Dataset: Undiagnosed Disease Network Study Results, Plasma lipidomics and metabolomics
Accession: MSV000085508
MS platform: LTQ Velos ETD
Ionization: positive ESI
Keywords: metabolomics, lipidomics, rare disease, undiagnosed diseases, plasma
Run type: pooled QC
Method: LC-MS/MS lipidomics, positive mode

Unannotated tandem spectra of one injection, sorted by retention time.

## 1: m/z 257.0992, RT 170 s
- 117.073 | 55
- 125.001 | 41
- 130.942 | 54
- 143.091 | 80
- 158.986 | 1000
- 183.068 | 112
- 211.228 | 89
- 225.084 | 55
- 238.245 | 80
- 239.189 | 126
- 240.139 | 83

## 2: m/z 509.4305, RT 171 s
- 154.056 | 279
- 356.223 | 1000
- 357.251 | 51
- 478.382 | 298

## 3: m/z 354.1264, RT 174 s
- 103.092 | 144
- 175.228 | 79
- 221.151 | 104
- 253.073 | 1000
- 254.183 | 51
- 306.204 | 169
- 309.206 | 61
- 310.195 | 75
- 312.109 | 155
- 336.312 | 213
- 337.251 | 203
- 354.122 | 824

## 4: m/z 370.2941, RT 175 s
- 81.115 | 90
- 98.114 | 83
- 123.013 | 1000
- 154.131 | 293
- 199.153 | 219
- 217.179 | 72
- 339.274 | 68
- 352.253 | 42

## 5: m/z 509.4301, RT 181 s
- 154.060 | 306
- 356.281 | 1000
- 478.367 | 321
- 491.276 | 42

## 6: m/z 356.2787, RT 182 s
- 81.102 | 112
- 85.096 | 79
- 95.014 | 148
- 123.032 | 1000
- 135.130 | 54
- 140.048 | 749
- 154.180 | 224
- 185.148 | 171
- 199.154 | 96
- 209.009 | 59
- 269.093 | 67
- 279.166 | 40
- 295.114 | 47
- 296.154 | 56
- 297.123 | 47
- 298.900 | 49
- 308.297 | 322
- 312.179 | 74
- 314.213 | 72
- 322.097 | 89
- 324.334 | 57
- 325.210 | 105
- 338.197 | 239
- 339.185 | 166

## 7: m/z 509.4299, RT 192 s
- 154.053 | 321
- 356.211 | 1000
- 478.309 | 278

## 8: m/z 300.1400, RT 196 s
- 99.074 | 269
- 153.089 | 41
- 193.848 | 53
- 200.220 | 61
- 215.159 | 49
- 241.139 | 147
- 241.992 | 65
- 243.000 | 106
- 254.201 | 47
- 264.149 | 94
- 283.259 | 1000

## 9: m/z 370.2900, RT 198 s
- 81.114 | 131
- 98.120 | 152
- 122.998 | 1000
- 149.891 | 52
- 154.059 | 364
- 156.009 | 101
- 198.980 | 291
- 217.180 | 132
- 289.161 | 49
- 294.135 | 59
- 322.089 | 950
- 323.172 | 96
- 338.017 | 322
- 339.208 | 134
- 352.047 | 44

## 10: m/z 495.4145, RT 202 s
- 139.993 | 676
- 163.069 | 54
- 291.167 | 50
- 342.163 | 781
- 343.170 | 68
- 356.211 | 1000
- 410.070 | 96
- 410.754 | 47
- 435.026 | 84
- 436.935 | 64
- 439.103 | 79
- 450.936 | 43
- 459.217 | 44
- 463.246 | 74
- 464.305 | 424
- 477.273 | 179
- 478.231 | 95

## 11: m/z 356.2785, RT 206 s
- 95.113 | 40
- 121.073 | 49
- 123.050 | 1000
- 140.111 | 891
- 153.960 | 163
- 185.147 | 145
- 199.172 | 67
- 203.177 | 97
- 297.179 | 58
- 299.214 | 42
- 300.161 | 101
- 325.191 | 81
- 339.393 | 176

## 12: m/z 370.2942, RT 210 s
- 98.110 | 113
- 123.011 | 1000
- 154.041 | 448
- 198.970 | 386
- 217.099 | 99
- 339.257 | 128
- 353.163 | 62

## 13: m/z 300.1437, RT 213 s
- 101.947 | 47
- 162.089 | 63
- 168.218 | 79
- 172.054 | 42
- 197.958 | 56
- 199.081 | 167
- 215.859 | 45
- 226.795 | 42
- 240.177 | 122
- 255.188 | 69
- 258.143 | 156
- 262.852 | 56
- 268.175 | 114
- 272.183 | 139
- 282.152 | 364
- 283.070 | 1000
- 283.854 | 98

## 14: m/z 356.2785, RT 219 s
- 84.075 | 43
- 123.022 | 1000
- 140.122 | 635
- 154.112 | 210
- 199.158 | 97
- 217.121 | 51
- 282.272 | 50
- 306.347 | 44
- 338.158 | 102
- 339.323 | 90

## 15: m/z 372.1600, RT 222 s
- 176.082 | 191
- 372.158 | 1000

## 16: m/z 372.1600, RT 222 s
- 122.983 | 89
- 124.082 | 48
- 147.940 | 59
- 175.984 | 1000

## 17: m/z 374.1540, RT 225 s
- 148.025 | 70
- 175.987 | 1000
- 176.983 | 214
- 178.074 | 48

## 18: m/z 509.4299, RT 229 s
- 154.065 | 291
- 356.274 | 1000
- 478.381 | 228

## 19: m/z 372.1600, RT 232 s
- 123.117 | 19
- 124.120 | 11
- 176.082 | 183
- 372.157 | 1000

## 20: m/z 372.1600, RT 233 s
- 82.098 | 80
- 98.122 | 191
- 123.113 | 1000
- 124.104 | 480
- 147.874 | 40
- 154.148 | 361
- 155.133 | 344
- 176.121 | 801
- 177.117 | 121
- 193.230 | 51
- 197.050 | 67
- 199.118 | 222
- 200.087 | 290
- 218.202 | 103
- 256.904 | 43
- 269.292 | 69
- 287.040 | 60
- 300.136 | 48
- 311.207 | 95
- 312.179 | 72
- 314.954 | 60
- 316.109 | 48
- 335.207 | 50
- 336.734 | 86
- 340.251 | 113
- 341.303 | 52
- 353.413 | 133
- 354.247 | 191
- 355.122 | 149

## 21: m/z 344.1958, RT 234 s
- 104.992 | 625
- 128.953 | 503
- 144.101 | 121
- 262.896 | 424
- 262.980 | 392
- 282.090 | 109
- 284.192 | 153
- 285.206 | 1000
- 297.123 | 580
- 306.364 | 126
- 312.143 | 135

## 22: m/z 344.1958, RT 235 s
- 85.027 | 504
- 93.016 | 41
- 115.080 | 45
- 241.184 | 96
- 259.178 | 94
- 262.954 | 117
- 284.085 | 519
- 285.143 | 1000
- 286.092 | 49
- 300.341 | 54
- 308.088 | 65
- 309.088 | 58
- 312.156 | 445
- 313.209 | 84
- 326.246 | 188
- 327.247 | 373

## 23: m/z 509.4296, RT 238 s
- 154.077 | 314
- 356.257 | 1000
- 478.359 | 284
- 491.411 | 65

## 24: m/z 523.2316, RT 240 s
- 168.060 | 53
- 441.200 | 44
- 463.178 | 58
- 465.078 | 1000
- 486.907 | 45
- 504.558 | 87
- 505.486 | 121
- 506.231 | 65

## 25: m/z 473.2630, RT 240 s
- 97.084 | 65
- 119.085 | 206
- 151.024 | 84
- 164.922 | 98
- 172.148 | 79
- 178.048 | 78
- 191.107 | 87
- 330.275 | 96
- 357.147 | 163
- 375.768 | 88
- 391.879 | 74
- 409.175 | 1000
- 437.341 | 135
- 455.348 | 180
- 463.906 | 97

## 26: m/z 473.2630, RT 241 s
- 217.257 | 59
- 231.261 | 60
- 241.242 | 108
- 243.209 | 48
- 251.037 | 57
- 283.310 | 56
- 293.274 | 42
- 296.183 | 63
- 307.300 | 65
- 313.162 | 87
- 321.392 | 50
- 325.293 | 104
- 329.250 | 48
- 333.143 | 42
- 339.266 | 87
- 343.323 | 71
- 354.719 | 55
- 357.215 | 135
- 361.312 | 45
- 363.232 | 56
- 365.340 | 45
- 368.343 | 44
- 371.147 | 101
- 375.455 | 95
- 377.193 | 122
- 389.326 | 62
- 391.386 | 73
- 409.248 | 224
- 413.132 | 222
- 415.032 | 416
- 417.193 | 137
- 437.317 | 994
- 438.384 | 70
- 445.248 | 69
- 455.419 | 1000
- 456.299 | 143

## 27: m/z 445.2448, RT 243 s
- 165.116 | 85
- 173.100 | 103
- 175.118 | 53
- 177.159 | 50
- 189.154 | 49
- 199.017 | 82
- 216.917 | 50
- 221.016 | 123
- 240.980 | 128
- 297.207 | 82
- 303.264 | 89
- 307.381 | 57
- 312.340 | 81
- 321.400 | 88
- 333.140 | 159
- 343.009 | 112
- 345.344 | 51
- 355.350 | 74
- 363.143 | 489
- 364.154 | 65
- 365.301 | 51
- 367.401 | 137
- 384.185 | 60
- 385.250 | 469
- 387.063 | 270
- 391.683 | 125
- 399.254 | 128
- 400.903 | 171
- 403.324 | 92
- 406.272 | 97
- 409.383 | 382
- 417.283 | 51
- 427.351 | 1000
- 428.344 | 212
- 429.132 | 276
- 436.766 | 63

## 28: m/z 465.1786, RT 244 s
- 331.059 | 54
- 387.128 | 649
- 409.027 | 430
- 433.089 | 1000

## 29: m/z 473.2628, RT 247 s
- 237.995 | 195
- 329.122 | 277
- 331.126 | 261
- 337.289 | 229
- 357.147 | 407
- 409.174 | 1000
- 419.268 | 212
- 440.250 | 208

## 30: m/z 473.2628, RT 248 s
- 249.226 | 63
- 270.778 | 43
- 285.019 | 49
- 355.226 | 96
- 357.293 | 233
- 372.673 | 55
- 380.264 | 49
- 386.854 | 42
- 389.068 | 141
- 391.260 | 83
- 399.189 | 86
- 407.222 | 72
- 409.229 | 267
- 413.305 | 151
- 415.111 | 340
- 417.311 | 59
- 425.337 | 61
- 427.245 | 149
- 437.306 | 325
- 441.783 | 61
- 445.230 | 59
- 454.359 | 113
- 455.361 | 1000
- 456.310 | 265

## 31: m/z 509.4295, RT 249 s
- 154.026 | 284
- 356.180 | 1000
- 357.163 | 49
- 478.311 | 295

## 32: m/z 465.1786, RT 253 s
- 331.129 | 47
- 387.180 | 678
- 409.112 | 422
- 433.127 | 1000

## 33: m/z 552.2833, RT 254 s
- 148.826 | 52
- 157.018 | 57
- 164.920 | 81
- 331.130 | 465
- 377.091 | 257
- 387.193 | 722
- 409.117 | 244
- 433.153 | 1000
- 450.896 | 49
- 465.178 | 790
- 476.540 | 64

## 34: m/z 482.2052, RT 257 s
- 135.178 | 44
- 140.143 | 1000
- 203.008 | 52
- 339.248 | 85
- 342.262 | 200

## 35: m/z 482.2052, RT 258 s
- 140.072 | 140
- 342.298 | 56
- 343.295 | 47
- 453.163 | 47
- 465.079 | 1000

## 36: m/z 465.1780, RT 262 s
- 331.124 | 52
- 387.202 | 654
- 409.111 | 279
- 433.126 | 1000

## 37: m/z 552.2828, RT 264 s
- 119.916 | 58
- 125.976 | 46
- 144.088 | 43
- 164.799 | 54
- 164.919 | 57
- 181.813 | 44
- 307.210 | 47
- 310.102 | 47
- 331.129 | 525
- 348.407 | 44
- 369.179 | 68
- 373.270 | 44
- 377.089 | 241
- 384.252 | 53
- 387.193 | 825
- 409.116 | 226
- 429.872 | 47
- 433.152 | 1000
- 465.179 | 758
- 488.481 | 51

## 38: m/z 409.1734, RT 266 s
- 331.099 | 659
- 351.200 | 95
- 353.043 | 88
- 377.016 | 1000
- 391.319 | 110

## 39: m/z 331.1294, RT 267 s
- 83.015 | 148
- 100.969 | 59
- 174.931 | 854
- 180.942 | 85
- 200.956 | 48
- 227.041 | 99
- 231.000 | 471
- 274.982 | 1000

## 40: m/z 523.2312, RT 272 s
- 416.262 | 43
- 463.028 | 70
- 465.070 | 1000
- 467.172 | 50
- 485.090 | 350
- 487.154 | 95
- 504.399 | 139
- 505.313 | 177
- 506.332 | 62
